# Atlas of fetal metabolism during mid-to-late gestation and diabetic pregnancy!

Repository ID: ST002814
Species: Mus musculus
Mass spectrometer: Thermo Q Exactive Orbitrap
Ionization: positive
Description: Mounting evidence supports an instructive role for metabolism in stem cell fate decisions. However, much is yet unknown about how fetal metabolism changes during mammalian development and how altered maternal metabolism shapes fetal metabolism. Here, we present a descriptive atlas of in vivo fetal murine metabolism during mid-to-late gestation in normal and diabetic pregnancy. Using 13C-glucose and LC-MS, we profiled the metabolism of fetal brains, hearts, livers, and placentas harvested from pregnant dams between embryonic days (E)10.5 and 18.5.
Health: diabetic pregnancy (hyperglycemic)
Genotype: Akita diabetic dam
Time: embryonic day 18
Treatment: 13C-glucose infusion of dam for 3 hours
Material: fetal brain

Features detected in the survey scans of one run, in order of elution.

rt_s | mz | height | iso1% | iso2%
526 | 245.0893 | 2.0e4 | - | -
526 | 648.5669 | 2.0e4 | - | -
526 | 385.0584 | 1.5e4 | - | -
526 | 262.1504 | 1.2e4 | - | -
529 | 847.1205 | 1.2e5 | - | -
529 | 446.0457 | 1.2e5 | - | -
529 | 466.0198 | 1.0e5 | - | -
529 | 635.5917 | 7.2e4 | - | -
529 | 587.0660 | 7.1e4 | - | -
529 | 143.0234 | 6.8e4 | - | -
529 | 349.0537 | 6.3e4 | - | -
529 | 646.5825 | 6.2e4 | - | -
529 | 156.0244 | 5.7e4 | - | -
529 | 576.0728 | 5.5e4 | - | -
529 | 607.0388 | 4.6e4 | - | -
529 | 730.0444 | 2.7e4 | - | -
529 | 179.9820 | 2.5e4 | - | -
529 | 262.0260 | 2.4e4 | - | -
529 | 246.0486 | 2.4e4 | - | -
529 | 382.0670 | 1.7e4 | - | -
529 | 446.0323 | 1.7e4 | - | -
529 | 80.9735 | 1.5e4 | - | -
532 | 277.0959 | 1.9e5 | 14 | -
532 | 142.0206 | 1.7e5 | - | -
532 | 343.0114 | 9.9e4 | - | -
532 | 250.0504 | 8.0e4 | - | -
532 | 319.1605 | 7.0e4 | - | -
532 | 146.1649 | 5.5e4 | - | -
532 | 494.1322 | 5.4e4 | - | -
532 | 232.1400 | 5.0e4 | - | -
532 | 205.0346 | 3.8e4 | - | -
532 | 304.1607 | 2.9e4 | - | -
532 | 204.1341 | 2.8e4 | - | -
532 | 449.1093 | 2.3e4 | - | -
532 | 431.0903 | 2.0e4 | - | -
532 | 490.0720 | 1.8e4 | - | -
532 | 89.0714 | 1.5e4 | - | -
532 | 284.0418 | 1.4e4 | - | -
535 | 276.1548 | 2.3e5 | - | -
535 | 142.0718 | 1.9e5 | - | -
535 | 142.0077 | 1.3e5 | - | -
535 | 295.1493 | 1.2e5 | 23 | -
535 | 235.0921 | 1.2e5 | - | -
535 | 233.1492 | 9.6e4 | - | -
535 | 468.1207 | 7.6e4 | - | -
535 | 804.0782 | 6.6e4 | - | -
535 | 219.1336 | 5.4e4 | - | -
535 | 301.1692 | 4.8e4 | - | -
535 | 290.1451 | 4.7e4 | - | -
535 | 291.1116 | 4.5e4 | - | -
535 | 209.0589 | 4.3e4 | - | -
535 | 156.0265 | 3.9e4 | - | -
535 | 409.1211 | 3.4e4 | - | -
535 | 364.0929 | 3.1e4 | - | -
535 | 283.1710 | 2.8e4 | - | -
535 | 261.1201 | 2.7e4 | - | -
535 | 262.1391 | 2.6e4 | - | -
535 | 382.1997 | 2.5e4 | - | -
535 | 559.1566 | 2.2e4 | - | -
535 | 432.2371 | 1.9e4 | - | -
535 | 329.1561 | 1.8e4 | - | -
535 | 144.1018 | 1.3e4 | - | -
535 | 335.1028 | 1.2e4 | - | -
538 | 221.0765 | 1.4e5 | - | -
538 | 663.0593 | 8.6e4 | - | -
538 | 271.1047 | 7.3e4 | - | -
538 | 522.0404 | 5.7e4 | - | -
538 | 247.1396 | 5.2e4 | - | -
538 | 465.0773 | 4.4e4 | - | -
538 | 522.2019 | 3.7e4 | - | -
538 | 217.0816 | 3.5e4 | - | -
538 | 380.1574 | 2.7e4 | - | -
538 | 171.0879 | 2.3e4 | - | -
538 | 308.1061 | 2.2e4 | - | -
542 | 335.0729 | 1.2e5 | - | -
542 | 248.0872 | 1.1e5 | - | -
542 | 184.0459 | 7.5e4 | - | -
542 | 142.0459 | 7.2e4 | - | -
542 | 203.1282 | 6.6e4 | - | -
542 | 422.9777 | 6.5e4 | - | -
542 | 203.0420 | 5.0e4 | - | -
542 | 305.1082 | 4.2e4 | - | -
542 | 476.0920 | 3.9e4 | - | -
542 | 244.0660 | 3.4e4 | - | -
542 | 643.9622 | 3.3e4 | - | -
542 | 308.2325 | 2.8e4 | - | -
542 | 142.0370 | 2.6e4 | - | -
542 | 706.6538 | 2.3e4 | - | -
542 | 196.0803 | 2.2e4 | - | -
542 | 157.0970 | 2.0e4 | - | -
542 | 234.5641 | 1.9e4 | - | -
542 | 285.0925 | 1.9e4 | - | -
542 | 150.0582 | 1.6e4 | - | -
542 | 84.0443 | 1.6e4 | - | -
542 | 139.0501 | 1.5e4 | - | -
542 | 171.1717 | 1.3e4 | - | -
545 | 76.0399 | 1.9e5 | - | -
545 | 212.0842 | 1.4e5 | - | -
545 | 212.0866 | 1.3e5 | - | -
545 | 285.1204 | 9.9e4 | - | -
545 | 233.1128 | 9.5e4 | - | -
545 | 618.1983 | 8.7e4 | - | -
545 | 543.0741 | 8.0e4 | - | -
545 | 270.0637 | 7.6e4 | - | -
545 | 299.9693 | 5.5e4 | - | -
545 | 330.0743 | 5.0e4 | - | -
545 | 304.0785 | 3.8e4 | - | -
545 | 705.9388 | 3.6e4 | - | -
545 | 198.1699 | 3.3e4 | - | -
545 | 137.0141 | 2.9e4 | - | -
545 | 198.0873 | 2.8e4 | - | -
545 | 386.1454 | 2.6e4 | - | -
545 | 308.0329 | 2.3e4 | - | -
545 | 403.0032 | 1.9e4 | - | -
545 | 166.0862 | 1.9e4 | - | -
545 | 351.1868 | 1.7e4 | - | -
545 | 179.0482 | 1.7e4 | - | -
545 | 104.0595 | 1.6e4 | - | -
545 | 93.0654 | 1.5e4 | - | -
545 | 150.0549 | 1.4e4 | - | -
545 | 260.0439 | 1.4e4 | - | -
545 | 311.0995 | 1.3e4 | - | -
548 | 256.1021 | 2.1e5 | 9 | -
548 | 588.0857 | 1.3e5 | - | -
548 | 618.0729 | 1.1e5 | - | -
548 | 205.0817 | 9.8e4 | - | -
548 | 282.0999 | 9.7e4 | - | -
548 | 194.1174 | 9.3e4 | - | -
548 | 389.1307 | 8.0e4 | - | -
548 | 202.9745 | 6.2e4 | - | -
548 | 706.2250 | 5.8e4 | - | -
548 | 706.0810 | 5.5e4 | - | -
548 | 181.0705 | 5.0e4 | - | -
548 | 109.0287 | 4.8e4 | - | -
548 | 379.9355 | 4.8e4 | - | -
548 | 207.0052 | 4.6e4 | - | -
548 | 228.1227 | 4.5e4 | - | -
548 | 98.9845 | 4.1e4 | - | -
548 | 405.0650 | 4.1e4 | - | -
548 | 459.9013 | 3.5e4 | - | -
548 | 261.9846 | 3.5e4 | - | -
548 | 203.0822 | 3.2e4 | - | -
548 | 457.9248 | 3.1e4 | - | -
548 | 333.0856 | 2.8e4 | - | -
548 | 408.0754 | 2.8e4 | - | -
548 | 307.9448 | 2.6e4 | - | -
548 | 276.0738 | 2.5e4 | - | -
548 | 686.0613 | 2.5e4 | - | -
548 | 706.5112 | 2.4e4 | - | -
548 | 284.1333 | 2.4e4 | - | -
548 | 618.4489 | 2.3e4 | - | -
548 | 398.9931 | 2.1e4 | - | -
548 | 116.0109 | 2.0e4 | - | -
548 | 301.0700 | 1.9e4 | - | -
548 | 406.0684 | 1.8e4 | - | -
548 | 244.1175 | 1.8e4 | - | -
548 | 110.0320 | 1.6e4 | - | -
548 | 182.0811 | 1.5e4 | - | -
548 | 117.0660 | 1.3e4 | - | -
548 | 301.0161 | 1.2e4 | - | -
551 | 190.1072 | 1.7e5 | - | -
551 | 212.1052 | 1.3e5 | - | -
551 | 617.9476 | 1.0e5 | - | -
551 | 617.8220 | 9.9e4 | 61 | -
551 | 706.3689 | 5.2e4 | - | -
551 | 212.0744 | 5.0e4 | - | -
551 | 212.1114 | 4.6e4 | - | -
551 | 212.1084 | 4.0e4 | - | -
551 | 212.0507 | 3.8e4 | - | -
551 | 146.9802 | 3.6e4 | - | -
551 | 112.0508 | 3.6e4 | - | -
551 | 545.0433 | 3.4e4 | - | -
551 | 225.0156 | 3.3e4 | - | -
551 | 562.1534 | 3.2e4 | - | -
551 | 249.0460 | 3.2e4 | - | -
551 | 160.0967 | 3.0e4 | - | -
551 | 198.0763 | 3.0e4 | - | -
551 | 198.1283 | 2.7e4 | - | -
551 | 414.8834 | 2.5e4 | - | -
551 | 172.0967 | 2.4e4 | - | -
551 | 152.0705 | 2.3e4 | - | -
551 | 142.0862 | 2.3e4 | - | -
551 | 171.1376 | 2.3e4 | - | -
551 | 336.8936 | 2.2e4 | - | -
551 | 210.0609 | 2.1e4 | - | -
551 | 353.9198 | 1.8e4 | - | -
551 | 287.0324 | 1.8e4 | - | -
551 | 156.0984 | 1.7e4 | - | -
551 | 512.9475 | 1.6e4 | - | -
551 | 226.1279 | 1.6e4 | - | -
551 | 298.0586 | 1.5e4 | - | -
551 | 198.1121 | 1.4e4 | - | -
551 | 238.0918 | 1.3e4 | - | -
551 | 189.1133 | 1.2e4 | - | -
554 | 283.0183 | 2.2e5 | 21 | 14
554 | 74.0970 | 1.3e5 | - | -
554 | 264.0466 | 9.9e4 | - | -
554 | 122.0813 | 8.6e4 | - | -
554 | 212.0563 | 6.5e4 | - | -
554 | 281.0730 | 4.9e4 | - | -
554 | 246.0361 | 4.7e4 | - | -
554 | 176.9613 | 4.3e4 | - | -
554 | 265.0499 | 3.9e4 | - | -
554 | 256.9273 | 3.8e4 | - | -
554 | 617.6972 | 3.5e4 | - | -
554 | 707.0956 | 3.3e4 | - | -
554 | 469.0485 | 3.2e4 | - | -
554 | 286.0284 | 3.0e4 | - | -
554 | 298.9924 | 2.8e4 | - | -
554 | 424.0372 | 2.3e4 | - | -
554 | 184.0415 | 2.3e4 | - | -
554 | 215.1022 | 2.2e4 | - | -
554 | 435.0757 | 2.2e4 | - | -
554 | 161.1282 | 2.2e4 | - | -
554 | 521.0660 | 2.0e4 | - | -
554 | 247.0396 | 2.0e4 | - | -
554 | 193.9879 | 1.9e4 | - | -
554 | 282.0764 | 1.9e4 | - | -
554 | 278.9092 | 1.8e4 | - | -
554 | 496.9697 | 1.5e4 | - | -
554 | 358.8751 | 1.4e4 | - | -
557 | 212.1277 | 1.8e5 | - | -
557 | 219.0049 | 1.7e5 | - | -
557 | 308.0736 | 1.5e5 | 34 | -
557 | 274.0397 | 1.4e5 | - | -
557 | 313.0287 | 1.2e5 | - | -
557 | 291.0468 | 1.1e5 | 32 | 24
557 | 237.0154 | 1.0e5 | - | -
557 | 275.0431 | 9.3e4 | - | -
557 | 276.0465 | 7.6e4 | - | -
557 | 432.0656 | 7.6e4 | 37 | -
557 | 220.0083 | 5.7e4 | - | -
557 | 290.0630 | 5.6e4 | - | -
557 | 267.0565 | 5.4e4 | - | -
557 | 314.0320 | 5.3e4 | - | -
557 | 277.0499 | 4.9e4 | - | -
557 | 221.0115 | 4.0e4 | - | -
557 | 238.0188 | 3.9e4 | - | -
557 | 336.0681 | 3.9e4 | - | -
557 | 353.1332 | 3.5e4 | - | -
557 | 222.0148 | 3.3e4 | - | -
557 | 315.0355 | 3.3e4 | - | -
557 | 311.0825 | 3.3e4 | - | -
557 | 255.0258 | 3.2e4 | - | -
557 | 310.1118 | 3.1e4 | - | -
557 | 239.0220 | 3.1e4 | - | -
557 | 140.9946 | 3.0e4 | - | -
557 | 595.9352 | 2.7e4 | - | -
557 | 364.0996 | 2.5e4 | - | -
557 | 329.0040 | 2.4e4 | - | -
557 | 240.0256 | 2.4e4 | - | -
557 | 293.0972 | 2.1e4 | - | -
557 | 308.1478 | 2.1e4 | - | -
557 | 366.0792 | 1.7e4 | - | -
557 | 266.0530 | 1.6e4 | - | -
557 | 241.0287 | 1.5e4 | - | -
557 | 129.0659 | 1.3e4 | - | -
560 | 191.0660 | 1.8e5 | - | -
560 | 303.0468 | 8.6e4 | 32 | -
560 | 231.0107 | 6.2e4 | - | -
560 | 321.0573 | 3.6e4 | - | -
560 | 596.1856 | 2.7e4 | - | -
560 | 223.0185 | 2.4e4 | - | -
560 | 240.9247 | 1.9e4 | - | -
563 | 343.1911 | 2.1e5 | 8 | -
563 | 315.1850 | 1.3e5 | - | -
563 | 104.1184 | 7.4e4 | - | -
563 | 340.1809 | 3.5e4 | - | -
563 | 346.1239 | 3.0e4 | - | -
563 | 305.0535 | 2.8e4 | - | -
563 | 291.1544 | 2.6e4 | - | -
563 | 312.1749 | 2.6e4 | - | -
563 | 342.1877 | 2.2e4 | - | -
563 | 316.1611 | 1.3e4 | - | -
563 | 314.1807 | 1.2e4 | - | -
567 | 587.0974 | 4.6e4 | 53 | -
567 | 428.0782 | 4.0e4 | - | -
567 | 590.1079 | 3.4e4 | - | -
567 | 684.2540 | 3.2e4 | - | -
567 | 589.0432 | 3.1e4 | - | -
567 | 596.3110 | 3.1e4 | - | -
567 | 680.9247 | 2.7e4 | - | -
567 | 333.0586 | 2.5e4 | - | -
567 | 205.1182 | 2.1e4 | - | -
567 | 319.1605 | 1.8e4 | - | -
567 | 665.0371 | 1.8e4 | - | -
567 | 316.0321 | 1.8e4 | - | -
570 | 405.0083 | 2.1e5 | 9 | -
570 | 104.0785 | 2.1e5 | - | -
570 | 104.1191 | 1.9e5 | 6 | 11
570 | 104.0961 | 1.7e5 | - | -
570 | 529.9863 | 7.0e4 | - | -
570 | 226.0554 | 6.3e4 | - | -
570 | 605.9784 | 4.9e4 | - | -
570 | 725.9237 | 3.8e4 | - | -
570 | 649.0206 | 3.5e4 | - | -
570 | 681.0681 | 3.1e4 | - | -
570 | 567.9685 | 1.9e4 | - | -
570 | 502.9851 | 1.5e4 | - | -
570 | 289.1137 | 1.5e4 | - | -
573 | 525.0285 | 2.2e5 | 12 | -
573 | 627.9472 | 7.1e4 | 24 | -
573 | 546.9979 | 6.6e4 | 23 | -
573 | 621.9441 | 4.4e4 | - | -
573 | 586.9753 | 4.3e4 | - | -
573 | 212.0749 | 3.2e4 | - | -
573 | 426.9907 | 3.0e4 | - | -
573 | 912.0036 | 2.5e4 | - | -
573 | 681.2117 | 2.3e4 | - | -
573 | 148.0966 | 2.3e4 | - | -
573 | 212.1187 | 2.2e4 | - | -
573 | 719.0889 | 1.6e4 | - | -
573 | 97.0280 | 1.4e4 | - | -
573 | 643.9254 | 1.3e4 | - | -
577 | 104.0949 | 2.1e5 | - | -
577 | 104.1182 | 2.0e5 | 6 | 11
577 | 212.0592 | 1.3e5 | - | -
577 | 104.1107 | 1.2e5 | - | -
577 | 327.5956 | 7.0e4 | - | -
577 | 274.0138 | 6.7e4 | - | -
577 | 621.8187 | 6.0e4 | - | -
577 | 596.0602 | 4.9e4 | - | -
577 | 97.9917 | 4.6e4 | - | -
577 | 176.0374 | 4.4e4 | - | -
577 | 538.0823 | 2.2e4 | - | -
577 | 175.0825 | 2.2e4 | - | -
580 | 709.7903 | 2.0e5 | - | -
580 | 319.1128 | 1.3e5 | - | -
580 | 621.0669 | 7.3e4 | 27 | -
580 | 260.0525 | 6.6e4 | - | -
580 | 104.0928 | 4.7e4 | - | -
580 | 551.9516 | 3.1e4 | - | -
580 | 386.2310 | 3.0e4 | - | -
580 | 828.9226 | 2.5e4 | - | -
580 | 484.2755 | 2.2e4 | - | -
580 | 750.0678 | 1.9e4 | - | -
580 | 386.0464 | 1.8e4 | - | -
583 | 621.5684 | 1.7e5 | - | -
583 | 212.0147 | 1.7e5 | 7 | -
583 | 265.1113 | 1.1e5 | 13 | -
583 | 264.0467 | 7.5e4 | - | -
583 | 768.0312 | 7.1e4 | 25 | -
583 | 828.0885 | 6.8e4 | 80 | -
583 | 213.0941 | 6.7e4 | - | -
583 | 282.0764 | 6.5e4 | - | -
583 | 267.0564 | 5.2e4 | - | -
583 | 207.0052 | 4.3e4 | - | -
583 | 228.0257 | 4.2e4 | - | -
583 | 322.0891 | 3.8e4 | - | -
583 | 993.5052 | 3.4e4 | - | -
583 | 744.0811 | 3.4e4 | - | -
583 | 283.0799 | 2.9e4 | - | -
583 | 472.1238 | 2.8e4 | - | -
583 | 993.7053 | 2.8e4 | - | -
583 | 790.0056 | 2.6e4 | - | -
583 | 231.0358 | 2.5e4 | - | -
583 | 336.0685 | 2.2e4 | - | -
583 | 145.0970 | 2.1e4 | - | -
583 | 286.0283 | 2.1e4 | - | -
583 | 249.0461 | 1.9e4 | - | -
583 | 360.1490 | 1.5e4 | - | -
583 | 423.1819 | 1.3e4 | - | -
583 | 118.0521 | 1.2e4 | - | -
586 | 621.3177 | 2.4e5 | - | -
586 | 621.4431 | 2.2e5 | - | -
586 | 621.1925 | 2.0e5 | 55 | -
586 | 273.1473 | 2.0e5 | 10 | -
586 | 283.0183 | 1.7e5 | 22 | 15
586 | 281.0730 | 1.4e5 | - | -
586 | 375.1137 | 1.4e5 | - | -
586 | 710.3633 | 1.1e5 | - | -
586 | 284.0830 | 1.0e5 | - | -
586 | 521.0657 | 7.8e4 | - | -
586 | 827.9212 | 6.7e4 | 112 | -
586 | 300.1911 | 4.2e4 | - | -
586 | 127.0390 | 4.2e4 | - | -
586 | 212.1241 | 4.0e4 | - | -
586 | 262.1387 | 3.7e4 | - | -
586 | 503.1025 | 3.3e4 | - | -
586 | 265.0494 | 3.0e4 | - | -
586 | 524.0756 | 3.0e4 | - | -
586 | 523.0723 | 2.6e4 | - | -
586 | 993.9057 | 2.6e4 | - | -
586 | 298.9925 | 1.6e4 | - | -
589 | 710.2201 | 2.2e5 | - | -
589 | 565.1266 | 1.2e5 | 32 | 18
589 | 212.1309 | 1.0e5 | - | -
589 | 305.2397 | 9.6e4 | - | -
589 | 70.1292 | 9.5e4 | - | -
589 | 709.6472 | 8.5e4 | 50 | -
589 | 587.1088 | 8.3e4 | 38 | -
589 | 305.1596 | 8.2e4 | - | -
589 | 304.9604 | 7.6e4 | - | -
589 | 710.5063 | 5.8e4 | - | -
589 | 290.1451 | 5.2e4 | - | -
589 | 277.1024 | 3.9e4 | - | -
589 | 212.1145 | 3.0e4 | - | -
589 | 462.1932 | 2.6e4 | - | -
589 | 827.7535 | 2.3e4 | - | -
589 | 304.1607 | 2.2e4 | - | -
